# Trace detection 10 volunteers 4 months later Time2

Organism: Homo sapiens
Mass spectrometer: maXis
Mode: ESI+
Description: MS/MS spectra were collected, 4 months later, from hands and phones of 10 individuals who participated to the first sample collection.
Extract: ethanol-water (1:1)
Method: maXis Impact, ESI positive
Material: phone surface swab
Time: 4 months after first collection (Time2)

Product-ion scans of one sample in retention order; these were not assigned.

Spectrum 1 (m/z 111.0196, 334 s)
75.9534; 53
79.0155; 64
86.9412; 55
87.0006; 73
88.0190; 68
91.0318; 33
92.9502; 86
97.0291; 92
98.0070; 95
98.9579; 51
99.0113; 50
100.0132; 100
100.0298; 82
109.0046; 22
109.0192; 91

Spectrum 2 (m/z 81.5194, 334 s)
79.0208; 100

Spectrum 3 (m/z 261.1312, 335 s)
137.0255; 31
139.9766; 25
145.8938; 19
147.0379; 24
162.0031; 20
194.9751; 25
202.1257; 18
203.1445; 27
222.1820; 29
230.1134; 15
255.1501; 7
255.8945; 11
259.1264; 30
261.1316; 100

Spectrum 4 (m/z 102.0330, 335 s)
79.0170; 63
80.0182; 11
82.0192; 15
84.9614; 10
88.0223; 100
91.0263; 16
91.0622; 4
93.9988; 12
94.9118; 15
97.0269; 12
98.0295; 11
100.0353; 33

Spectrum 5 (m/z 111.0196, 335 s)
79.0173; 18
88.0066; 74
88.0265; 100
89.0001; 44
91.0299; 71
98.0020; 65
99.0127; 51
100.0179; 59
100.9236; 18

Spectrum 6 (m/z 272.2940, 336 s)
98.9718; 12
103.0844; 16
191.1866; 11
217.1918; 19
223.2193; 10
235.2409; 13
240.1347; 10
244.1140; 5
250.1396; 11
254.2775; 20
255.1788; 4
272.2946; 100

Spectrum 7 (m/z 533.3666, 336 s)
97.0606; 34
107.0438; 31
131.0240; 20
155.1071; 20
172.1009; 29
179.1105; 27
225.1114; 24
241.2215; 25
242.9214; 26
243.2007; 27
255.0930; 21
267.1456; 23
272.1949; 24
284.2946; 27
288.1599; 27
303.1505; 30
326.8905; 30
339.2169; 26
345.2142; 21
359.1822; 22
362.9221; 26
365.1777; 21
371.1999; 31
373.2233; 28
411.2436; 37
417.2465; 26
455.2851; 26
463.2607; 26
487.2250; 24
495.3318; 22
509.9943; 26
513.2489; 22
530.9789; 37
531.3091; 27
531.3900; 25
533.3691; 100

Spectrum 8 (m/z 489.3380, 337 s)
131.0832; 9
135.0247; 9
231.0865; 10
237.1677; 7
239.1240; 7
245.1255; 8
254.1496; 15
254.2480; 7
255.2454; 9
263.1884; 8
267.1389; 8
273.0293; 11
273.1017; 9
289.1030; 8
325.0648; 7
352.1857; 14
352.9892; 7
361.1383; 10
363.2518; 7
369.1472; 9
372.3508; 8
387.0978; 9
402.0571; 7
407.8802; 10
417.9172; 7
421.2233; 11
429.2052; 11
433.2719; 11
435.5325; 11
449.1566; 7
454.2747; 10
470.2817; 7
486.2235; 8
487.3147; 7
487.3548; 8
489.3412; 100

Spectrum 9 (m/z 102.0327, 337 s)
79.0179; 100
88.0242; 52
90.9843; 13
91.0299; 43
97.0311; 50

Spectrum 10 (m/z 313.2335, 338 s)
101.0396; 17
105.0394; 24
127.1102; 18
147.0668; 21
149.0307; 16
149.0604; 59
149.1668; 9
151.0467; 9
189.1145; 28
193.1508; 15
201.1141; 20
203.1456; 25
205.9692; 14
211.1078; 17
231.1168; 15
257.1535; 17
270.9058; 17
277.2183; 11
279.2267; 26
283.0977; 13
290.7465; 7
292.0987; 15
293.2426; 20
311.2005; 13
311.2251; 14
313.2334; 100

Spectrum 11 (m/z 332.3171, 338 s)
80.9485; 41
125.0944; 50
132.9789; 42
149.0596; 41
149.1328; 37
150.0602; 49
168.1422; 19
183.1117; 46
194.1228; 50
213.0380; 48
227.9539; 31
235.0698; 40
240.9185; 43
243.0857; 31
258.2813; 45
270.9156; 24
275.2469; 24
277.2448; 35
284.2947; 44
291.0927; 50
298.3426; 37
307.2355; 36
308.8947; 25
310.2112; 26
330.2379; 31
332.3138; 100

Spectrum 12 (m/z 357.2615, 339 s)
115.0825; 9
135.1172; 10
147.0740; 4
149.0598; 9
161.1329; 8
176.1581; 6
183.1144; 11
190.1285; 7
216.1253; 6
232.9265; 6
237.2197; 5
255.2517; 4
259.2898; 6
259.3154; 6
268.1482; 4
277.0725; 6
285.2750; 9
288.9270; 6
297.2813; 8
313.3070; 8
321.2511; 9
323.2446; 7
324.1684; 4
335.2950; 6
336.7579; 9
337.1378; 7
340.1373; 7
340.2474; 11
343.3970; 6
355.1424; 8
355.2792; 8
357.2610; 100

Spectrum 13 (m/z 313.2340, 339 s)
95.0864; 13
97.0977; 14
105.0435; 1
127.0721; 13
131.0057; 13
136.0093; 8
149.0585; 16
180.0491; 3
181.0224; 14
185.9829; 9
187.1055; 11
193.9371; 19
205.0562; 13
229.0519; 11
235.0881; 8
274.1386; 9
279.2399; 10
280.1486; 15
285.9308; 8
286.7964; 3
295.2192; 9
296.3011; 28
297.2916; 9
311.1285; 8
311.1619; 10
311.2110; 9
311.2356; 7
313.2347; 100

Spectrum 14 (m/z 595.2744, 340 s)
90.9749; 10
105.0680; 8
115.0753; 7
125.0588; 8
125.0966; 7
147.1248; 9
201.0548; 9
208.1314; 10
225.1352; 7
229.1514; 6
265.0029; 7
266.0179; 7
275.1182; 8
283.0261; 8
283.1982; 7
313.2901; 7
317.1657; 8
319.1038; 8
324.2509; 8
337.0320; 7
337.1020; 12
340.1044; 6
351.2191; 7
395.1634; 7
407.2495; 7
434.2751; 10
477.2994; 6
531.3179; 7
549.3220; 9
550.2833; 9
551.3530; 7
592.3028; 7
592.4239; 8
593.2719; 8
593.3605; 13
595.2739; 100

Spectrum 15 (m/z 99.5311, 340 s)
78.9943; 76
81.5225; 44
87.0062; 76
90.5255; 100
98.0039; 97

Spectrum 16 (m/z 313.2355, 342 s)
86.1064; 10
101.0697; 9
107.0850; 8
125.0322; 9
127.0902; 8
149.0623; 8
149.8361; 4
167.1029; 13
171.0946; 5
176.9410; 10
223.0796; 8
229.0973; 7
230.2283; 9
241.1844; 10
249.9256; 11
250.9397; 7
253.2338; 7
260.1336; 7
268.2430; 9
271.1812; 19
273.1118; 7
276.1857; 13
289.0965; 11
291.9663; 12
296.2291; 9
296.3044; 6
300.1020; 8
306.9393; 6
313.2357; 100

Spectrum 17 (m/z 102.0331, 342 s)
79.0168; 100
80.0201; 11
82.0219; 10
88.0227; 73
91.0262; 6
97.0292; 24
99.0213; 11
100.0339; 11

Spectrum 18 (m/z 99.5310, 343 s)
79.0174; 51
88.0023; 100
88.0247; 62
90.5069; 67
90.5275; 71
91.5035; 16

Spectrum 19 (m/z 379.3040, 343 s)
85.0992; 33
89.0594; 67
110.9730; 19
137.1375; 33
142.1657; 18
151.1007; 41
177.1115; 64
186.0917; 35
193.1317; 35
195.0976; 35
221.1044; 39
221.1376; 23
224.0796; 45
229.2149; 22
238.1712; 34
239.1479; 100
239.1797; 35
241.1598; 31
277.1358; 30
302.1605; 29
303.1888; 31
305.2055; 26
311.1658; 33
319.2286; 19
324.1868; 26
335.2809; 27
338.2538; 29
339.2318; 29
341.2361; 26
350.1648; 26
351.1785; 27
356.6898; 36
363.2523; 38
363.4078; 39
367.1658; 30
377.2753; 25

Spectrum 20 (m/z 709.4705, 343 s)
127.0992; 11
137.0700; 9
178.1185; 10
226.9397; 12
227.0686; 9
241.0826; 9
279.1106; 9
282.2849; 9
284.1773; 9
301.0890; 9
329.2409; 9
336.1889; 10
367.1277; 10
369.1515; 12
394.3374; 10
395.2864; 9
439.2291; 10
461.1900; 10
482.3438; 12
504.3071; 13
508.3060; 9
515.6596; 10
521.2833; 10
558.8135; 9
578.8049; 11
597.3709; 9
607.1978; 11
643.4087; 12
652.2987; 11
665.2629; 10
665.4190; 11
667.3795; 9
671.4627; 11
693.3912; 9
707.5917; 9
709.4717; 100

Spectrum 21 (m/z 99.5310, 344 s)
89.0012; 100

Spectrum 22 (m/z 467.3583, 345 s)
98.0632; 31
99.1204; 47
129.0564; 42
131.0697; 37
133.0835; 57
134.1060; 34
141.1613; 32
155.1072; 35
163.1478; 44
177.1116; 45
186.1895; 39
207.0992; 31
211.0849; 36
228.1886; 31
229.2194; 66
273.2401; 32
279.1871; 37
303.1564; 31
303.2719; 31
327.2090; 31
329.1831; 33
365.1436; 31
373.1581; 37
376.3134; 40
399.2332; 34
401.2957; 32
407.1255; 46
409.0874; 32
419.1840; 41
442.1536; 31
443.1501; 40
449.3512; 31
460.2032; 39
463.1409; 31
465.2757; 34
467.3622; 100

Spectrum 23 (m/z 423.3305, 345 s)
89.0602; 30
91.0509; 31
109.1045; 36
131.0833; 48
133.0870; 100
133.1053; 48
134.0899; 39
137.0979; 33
141.0904; 28
144.0775; 34
177.1103; 91
193.1206; 29
197.0427; 28
205.0679; 39
230.2163; 26
233.0909; 41
267.0774; 32
273.2434; 53
278.1439; 30
281.2192; 29
283.1728; 59
283.1985; 34
294.1741; 38
313.2053; 27
320.2998; 29
327.2685; 34
355.1418; 30
355.1633; 40
357.1498; 53
371.1732; 34
393.1132; 31
407.3343; 26
409.2485; 27
414.2439; 28
421.2502; 32
423.3262; 79

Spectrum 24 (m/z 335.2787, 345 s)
85.1010; 66
89.0584; 63
133.0815; 100
134.0899; 27
141.1613; 71
151.1106; 84
153.0986; 84
163.0690; 11
171.0998; 77
176.0712; 73
177.1158; 81
195.1259; 60
209.1118; 69
253.2212; 69
254.2007; 21
254.2325; 67
272.9934; 53
277.1789; 50
282.1144; 49
291.1848; 66
293.0794; 60
293.1680; 57
315.1808; 77
316.1885; 76
333.1634; 74
333.1999; 83
335.2831; 96

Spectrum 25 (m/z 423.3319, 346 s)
81.0148; 55
89.0582; 84
116.0960; 44
126.0982; 36
133.0904; 43
177.1090; 38
209.0513; 43
210.1174; 43
226.0531; 36
229.2108; 42
233.0757; 38
265.1684; 31
266.1674; 36
268.1485; 32
273.2993; 56
278.1771; 33
283.1742; 100
286.2948; 30
291.1915; 34
291.9799; 30
309.1364; 33
319.1717; 50
320.2962; 30
329.6562; 63
330.7339; 34
336.2874; 40
355.1566; 63
356.1549; 37
357.1387; 33
378.3197; 34
379.1485; 41
388.2276; 43
389.2399; 45
393.2118; 34
398.6687; 47
421.2507; 53

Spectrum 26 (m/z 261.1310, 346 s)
107.0830; 9
125.0990; 8
196.0661; 12
200.9252; 5
204.1427; 8
205.1905; 11
222.1829; 8
225.0786; 10
233.9059; 3
239.1120; 1
245.1538; 8
248.0854; 13
261.1329; 100

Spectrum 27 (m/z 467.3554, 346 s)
89.0597; 87
123.0462; 59
133.0869; 46
166.0893; 55
169.1012; 49
173.1285; 51
177.1136; 100
178.0919; 52
182.0631; 63
188.1007; 68
191.1399; 59
214.0212; 57
216.1314; 68
221.1310; 59
222.0998; 68
224.1093; 67
227.0986; 53
229.2118; 66
254.1309; 78
267.1327; 65
287.1878; 76
296.1469; 55
323.0303; 67
327.1929; 57
331.0851; 58
357.2650; 50
362.2136; 74
367.2191; 57
369.1438; 47
375.2485; 63
383.1115; 55
395.7098; 71
423.2235; 76
425.1253; 47
453.3848; 48
465.2751; 48

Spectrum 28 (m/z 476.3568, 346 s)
171.1076; 29
181.0896; 33
195.0364; 33
199.1310; 30
205.1321; 65
215.1349; 34
218.1403; 34
223.9723; 27
227.1615; 75
229.1335; 30
233.0757; 45
260.1850; 44
270.2252; 30
289.2285; 33
304.2396; 32
309.2274; 39
318.2362; 28
349.1409; 29
350.3398; 30
351.1293; 47
352.1272; 43
353.1445; 32
368.2228; 31
369.1352; 99
370.4297; 30
381.7027; 32
387.1501; 33
388.1448; 31
405.1581; 67
406.1604; 41
408.1661; 33
411.1620; 38
428.1749; 63
435.1012; 28
469.1737; 37
476.3626; 100

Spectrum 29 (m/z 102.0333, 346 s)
79.0173; 100
82.0175; 17
88.0233; 77
89.0265; 23
91.0281; 16
91.0965; 15
97.0292; 20
100.0310; 21

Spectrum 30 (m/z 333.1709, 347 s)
89.0603; 34
91.0566; 4
104.9498; 4
107.0891; 29
149.0600; 28
150.1237; 31
167.0062; 22
173.0604; 33
177.1057; 48
184.9451; 30
195.1254; 41
197.9909; 39
208.1660; 49
210.1347; 25
233.0574; 12
240.1440; 11
253.2170; 100
254.2161; 45
255.2203; 31
257.1443; 24
271.2043; 28
277.1391; 44
284.1403; 36
293.1987; 34
309.8717; 26
313.1829; 28
313.2827; 25
314.0159; 16
314.6616; 14
317.2262; 22
324.1760; 29
329.1830; 19

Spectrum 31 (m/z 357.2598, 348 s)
95.0883; 6
109.0977; 7
142.9368; 11
169.1554; 7
180.8887; 6
187.0294; 5
199.1377; 6
217.1448; 7
226.9424; 6
229.0821; 6
230.1920; 5
232.1346; 8
256.2289; 8
263.2366; 5
263.2409; 5
263.2540; 7
265.2719; 5
280.3086; 4
282.2813; 5
289.1505; 12
293.1746; 7
297.2094; 7
305.1530; 9
314.1830; 8
314.3084; 5
315.9654; 5
324.1291; 5
335.1312; 6
338.2843; 7
338.3303; 5
355.1513; 10
355.2026; 7
355.2438; 5
357.2607; 100

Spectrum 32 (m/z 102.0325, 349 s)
78.9342; 12
79.0181; 100
79.0916; 9
81.0810; 4
82.0228; 17
83.0933; 13
84.9578; 14
88.0230; 71
91.0275; 19
97.0281; 19
100.0378; 21

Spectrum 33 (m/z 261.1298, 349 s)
104.9701; 14
178.9986; 17
183.1279; 15
199.0703; 13
203.1060; 13
203.1485; 15
208.9620; 13
222.1234; 21
228.1643; 22
239.0133; 10
246.1642; 18
261.1311; 100

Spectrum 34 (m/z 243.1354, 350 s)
106.0802; 15
112.8467; 4
125.0989; 11
132.9950; 11
139.1092; 10
187.0376; 14
197.2018; 15
202.0975; 14
203.1344; 17
210.1519; 17
212.1212; 12
221.1575; 10
225.1890; 9
226.1756; 12
241.1040; 11
243.1362; 100

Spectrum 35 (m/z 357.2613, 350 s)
93.0692; 6
107.0891; 8
112.0637; 5
121.0979; 5
139.1115; 6
142.9782; 6
161.1279; 5
162.0108; 5
197.0062; 6
202.0834; 4
208.1027; 6
216.8135; 5
230.8326; 5
233.0877; 11
255.2265; 4
260.2426; 5
288.9223; 11
289.1584; 31
290.1463; 5
290.1802; 9
291.7384; 6
296.3013; 9
308.1817; 7
312.1950; 6
316.1706; 4
326.3221; 6
332.2918; 5
333.2939; 6
336.1923; 6
337.2331; 6
338.2315; 6
346.9579; 6
352.3689; 5
355.1402; 4
355.2823; 10
357.2614; 100

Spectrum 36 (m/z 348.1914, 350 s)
81.0721; 9
153.1207; 5
160.0410; 8
165.1237; 8
177.0295; 21
178.0280; 7
211.2005; 5
226.1457; 7
233.0915; 7
234.9082; 7
234.9753; 7
245.1505; 7
260.1013; 8
271.1779; 6
284.1536; 7
286.9280; 5
288.8697; 5
289.1549; 100
290.1564; 13
290.1971; 7
291.1536; 9
297.1202; 8
306.2213; 5
307.1660; 17
308.1537; 5
309.1642; 8
313.1733; 7
316.1635; 8
318.1660; 8
346.3132; 5

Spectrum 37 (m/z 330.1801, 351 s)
177.0304; 6
233.0905; 13
289.1548; 100
290.1569; 13
307.1628; 9

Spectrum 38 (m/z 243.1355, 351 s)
95.0825; 16
107.0499; 25
141.9520; 7
159.9729; 20
160.9915; 23
162.0133; 24
162.9976; 26
178.9985; 20
179.1210; 30
179.9797; 27
195.9321; 18
197.1850; 27
198.1391; 31
204.1437; 23
224.1686; 10
227.1613; 12
243.1364; 100

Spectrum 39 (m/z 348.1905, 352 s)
169.0880; 13
175.9970; 16
177.0335; 7
181.1590; 8
187.0592; 11
205.0933; 8
233.0960; 24
233.9634; 4
245.0702; 8
247.1080; 9
252.1136; 10
281.2256; 12
289.1575; 100
289.7700; 5
290.1563; 19
290.3089; 5
292.2517; 8
296.2014; 7
307.0889; 8
307.1295; 11
307.1866; 7
308.1006; 8
310.2568; 7
313.1556; 13
328.2553; 11
331.2187; 7
331.2622; 12
346.2390; 10
346.3353; 15

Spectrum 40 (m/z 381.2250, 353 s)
100.1135; 40
121.1089; 32
133.0914; 41
142.9401; 16
155.1418; 29
179.0757; 32
187.1328; 25
208.1773; 20
229.2086; 23
234.1005; 31
235.2133; 29
239.1548; 23
249.1583; 20
257.1408; 28
263.2692; 24
281.0488; 24
285.1843; 20
295.3047; 22
297.1098; 30
301.1543; 20
308.2871; 24
321.1442; 19
324.1828; 28
327.1314; 30
338.1729; 23
338.3373; 19
339.3304; 22
340.1631; 19
348.8287; 38
348.8547; 22
351.1855; 21
353.1762; 33
365.2307; 26
367.2188; 28
379.3021; 47
381.2220; 100
